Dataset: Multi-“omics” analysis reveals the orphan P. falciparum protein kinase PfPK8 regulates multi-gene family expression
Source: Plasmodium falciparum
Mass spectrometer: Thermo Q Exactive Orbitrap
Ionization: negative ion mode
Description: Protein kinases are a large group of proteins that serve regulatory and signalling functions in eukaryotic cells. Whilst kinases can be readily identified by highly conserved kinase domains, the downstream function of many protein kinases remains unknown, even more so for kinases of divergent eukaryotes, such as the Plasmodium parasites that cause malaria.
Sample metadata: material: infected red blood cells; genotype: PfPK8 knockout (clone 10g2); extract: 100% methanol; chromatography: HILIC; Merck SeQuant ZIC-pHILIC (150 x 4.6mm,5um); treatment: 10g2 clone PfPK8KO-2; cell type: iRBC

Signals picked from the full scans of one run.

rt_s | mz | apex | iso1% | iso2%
489 | 188.898 | 4.9e4 | - | -
491 | 690.507 | 6.2e4 | 47 | -
492 | 529.241 | 1.0e5 | 29 | -
494 | 260.104 | 8.9e4 | - | -
495 | 150.056 | 5.1e4 | - | -
495 | 862.553 | 5.0e4 | - | -
496 | 116.960 | 1.1e5 | - | -
496 | 112.996 | 8.4e4 | - | -
498 | 264.117 | 9.4e4 | 34 | -
500 | 249.055 | 1.8e5 | - | -
500 | 160.949 | 6.7e4 | - | -
500 | 164.035 | 3.1e5 | - | -
500 | 100.985 | 1.8e5 | - | -
500 | 213.186 | 5.1e4 | - | -
501 | 665.326 | 6.0e4 | 44 | -
501 | 257.239 | 5.8e4 | - | -
501 | 715.469 | 5.8e4 | - | -
502 | 112.993 | 1.6e5 | - | -
502 | 112.974 | 9.9e4 | - | -
503 | 144.067 | 1.9e5 | - | -
503 | 144.975 | 7.0e4 | - | -
504 | 597.386 | 7.3e4 | - | -
505 | 301.140 | 7.9e4 | - | -
506 | 312.266 | 6.2e4 | - | -
506 | 539.293 | 5.6e4 | - | -
507 | 714.511 | 7.5e4 | - | -
509 | 343.035 | 8.9e4 | - | -
509 | 323.050 | 6.1e4 | - | -
510 | 112.976 | 1.5e5 | - | -
510 | 332.146 | 9.1e4 | - | -
511 | 300.135 | 4.4e5 | - | -
511 | 237.065 | 1.7e5 | - | -
511 | 416.186 | 1.2e5 | - | -
511 | 112.998 | 7.1e4 | - | -
512 | 321.053 | 1.6e5 | - | -
513 | 130.051 | 1.5e5 | - | -
513 | 218.104 | 9.7e4 | - | -
513 | 181.072 | 7.6e4 | - | -
514 | 237.116 | 2.1e5 | - | -
514 | 112.994 | 1.5e5 | - | -
514 | 255.261 | 5.1e4 | - | -
514 | 212.835 | 4.9e4 | - | -
515 | 257.151 | 1.9e5 | - | -
518 | 112.977 | 1.6e5 | - | -
518 | 244.130 | 7.4e4 | - | -
520 | 213.124 | 1.6e5 | - | -
521 | 215.129 | 8.4e4 | - | -
521 | 623.271 | 5.6e4 | - | -
522 | 237.046 | 7.7e4 | - | -
522 | 731.543 | 5.0e4 | - | -
523 | 982.654 | 5.2e4 | - | -
523 | 255.089 | 2.1e5 | - | -
524 | 119.050 | 5.9e4 | - | -
524 | 405.178 | 5.0e4 | - | -
525 | 489.303 | 1.8e5 | 28 | -
525 | 214.833 | 7.0e4 | - | -
526 | 917.600 | 1.9e5 | - | -
526 | 282.252 | 5.8e4 | - | -
526 | 319.037 | 5.5e4 | - | -
526 | 514.149 | 5.3e4 | - | -
527 | 200.174 | 5.5e4 | - | -
527 | 385.173 | 4.9e4 | - | -
528 | 275.047 | 1.8e5 | - | -
528 | 607.350 | 7.4e4 | - | -
528 | 103.015 | 7.3e4 | - | -
528 | 88.040 | 6.1e4 | - | -
528 | 261.069 | 5.0e4 | - | -
529 | 916.599 | 4.6e5 | - | -
529 | 624.335 | 6.0e4 | - | -
529 | 637.349 | 5.8e4 | - | -
529 | 954.621 | 5.2e4 | - | -
529 | 918.601 | 5.1e4 | - | -
530 | 674.485 | 5.1e4 | - | -
531 | 260.077 | 8.1e4 | - | -
531 | 515.144 | 5.0e4 | - | -
531 | 519.154 | 4.8e4 | - | -
532 | 608.336 | 4.9e4 | - | -
533 | 161.046 | 4.7e4 | - | -
534 | 623.333 | 1.7e5 | - | -
534 | 341.146 | 1.7e5 | - | -
534 | 495.250 | 8.0e4 | - | -
534 | 101.736 | 6.1e4 | - | -
534 | 411.274 | 5.5e4 | - | -
534 | 112.973 | 5.1e4 | - | -
534 | 269.211 | 4.8e4 | - | -
535 | 620.272 | 7.2e4 | - | -
535 | 105.936 | 7.1e4 | - | -
536 | 112.977 | 1.4e5 | - | -
536 | 1026.642 | 6.0e4 | - | -
536 | 580.249 | 5.4e4 | - | -
537 | 98.967 | 5.6e4 | - | -
537 | 179.057 | 4.9e4 | - | -
538 | 513.146 | 2.2e5 | - | -
538 | 654.285 | 6.9e4 | - | -
538 | 193.071 | 5.0e4 | - | -
539 | 579.245 | 1.3e5 | - | -
539 | 383.175 | 7.0e4 | - | -
539 | 335.069 | 5.8e4 | - | -
539 | 359.124 | 5.7e4 | - | -
541 | 973.368 | 4.9e4 | - | -
542 | 237.138 | 1.5e5 | - | -
542 | 112.994 | 1.5e5 | - | -
542 | 737.270 | 6.3e4 | - | -
543 | 93.973 | 7.9e4 | - | -
544 | 89.018 | 2.6e5 | - | -
544 | 498.175 | 1.9e5 | - | -
544 | 499.170 | 9.5e4 | - | -
544 | 91.028 | 8.8e4 | - | -
544 | 475.118 | 8.5e4 | - | -
544 | 692.428 | 7.4e4 | - | -
544 | 193.123 | 6.1e4 | - | -
544 | 239.060 | 5.7e4 | - | -
545 | 135.945 | 8.5e4 | - | -
546 | 267.066 | 8.0e4 | - | -
547 | 193.051 | 7.4e4 | - | -
549 | 851.488 | 2.4e5 | 47 | -
549 | 173.093 | 1.6e5 | - | -
549 | 238.120 | 1.5e5 | - | -
549 | 696.298 | 1.4e5 | - | -
550 | 253.131 | 7.2e4 | - | -
551 | 675.390 | 3.6e5 | 34 | -
552 | 237.131 | 4.4e5 | - | -
552 | 112.977 | 1.5e5 | - | -
552 | 93.973 | 1.0e5 | - | -
555 | 89.030 | 2.8e5 | - | -
555 | 112.994 | 1.6e5 | - | -
555 | 848.601 | 7.3e4 | - | -
556 | 94.980 | 1.7e5 | - | -
556 | 93.973 | 1.3e5 | - | -
559 | 736.274 | 9.6e4 | - | -
559 | 311.169 | 8.3e4 | - | -
559 | 112.993 | 9.8e4 | - | -
559 | 328.045 | 9.3e4 | - | -
559 | 499.253 | 8.7e4 | - | -
559 | 87.008 | 8.3e4 | - | -
560 | 185.112 | 1.1e5 | - | -
560 | 255.219 | 4.9e4 | - | -
561 | 735.271 | 2.6e5 | - | -
561 | 475.164 | 1.8e5 | - | -
562 | 412.220 | 1.9e5 | - | -
562 | 238.121 | 1.7e5 | - | -
562 | 341.183 | 1.6e5 | - | -
562 | 475.263 | 1.2e5 | - | -
563 | 650.321 | 1.1e5 | - | -
563 | 253.131 | 1.1e5 | - | -
565 | 251.070 | 1.4e5 | - | -
565 | 241.091 | 9.0e4 | - | -
565 | 718.532 | 9.0e4 | - | -
565 | 205.606 | 8.3e4 | - | -
566 | 217.083 | 1.5e5 | - | -
567 | 237.181 | 8.4e4 | - | -
569 | 298.190 | 9.9e4 | - | -
570 | 475.118 | 2.3e5 | - | -
570 | 112.977 | 1.7e5 | - | -
570 | 239.061 | 1.5e5 | - | -
570 | 89.032 | 9.0e4 | - | -
571 | 237.038 | 2.1e5 | - | -
572 | 93.973 | 1.5e5 | - | -
572 | 103.999 | 1.0e5 | - | -
572 | 820.572 | 5.3e4 | - | -
572 | 786.531 | 4.8e4 | - | -
573 | 255.247 | 5.4e4 | - | -
574 | 238.127 | 2.0e5 | - | -
574 | 213.161 | 1.5e5 | - | -
574 | 244.129 | 1.4e5 | - | -
574 | 1192.489 | 6.4e4 | - | -
574 | 128.043 | 5.6e4 | - | -
575 | 864.572 | 1.6e5 | - | -
575 | 332.147 | 5.3e4 | - | -
575 | 101.024 | 5.1e4 | - | -
576 | 128.026 | 6.3e4 | - | -
576 | 99.045 | 4.8e4 | - | -
577 | 238.069 | 2.7e5 | - | -
577 | 475.282 | 1.5e5 | - | -
577 | 479.186 | 1.2e5 | - | -
577 | 134.047 | 1.1e5 | - | -
577 | 135.945 | 1.0e5 | - | -
577 | 91.022 | 6.8e4 | - | -
578 | 455.182 | 1.5e5 | - | -
578 | 128.041 | 6.4e4 | - | -
578 | 499.170 | 5.6e4 | - | -
579 | 193.050 | 5.5e4 | - | -
580 | 623.333 | 2.2e5 | - | -
580 | 372.222 | 1.2e5 | - | -
581 | 93.973 | 2.0e5 | - | -
581 | 579.282 | 1.5e5 | - | -
581 | 214.832 | 4.7e4 | - | -
582 | 187.097 | 1.2e5 | - | -
583 | 341.182 | 3.4e5 | - | -
583 | 875.685 | 5.3e4 | - | -
584 | 237.145 | 2.6e5 | - | -
584 | 789.548 | 1.8e5 | - | -
585 | 237.044 | 4.9e5 | - | -
585 | 155.010 | 1.4e5 | - | -
585 | 239.078 | 1.0e5 | - | -
585 | 115.040 | 6.8e4 | - | -
585 | 134.866 | 5.2e4 | - | -
587 | 132.868 | 6.1e4 | - | -
588 | 111.020 | 3.5e5 | - | -
588 | 93.973 | 1.7e5 | - | -
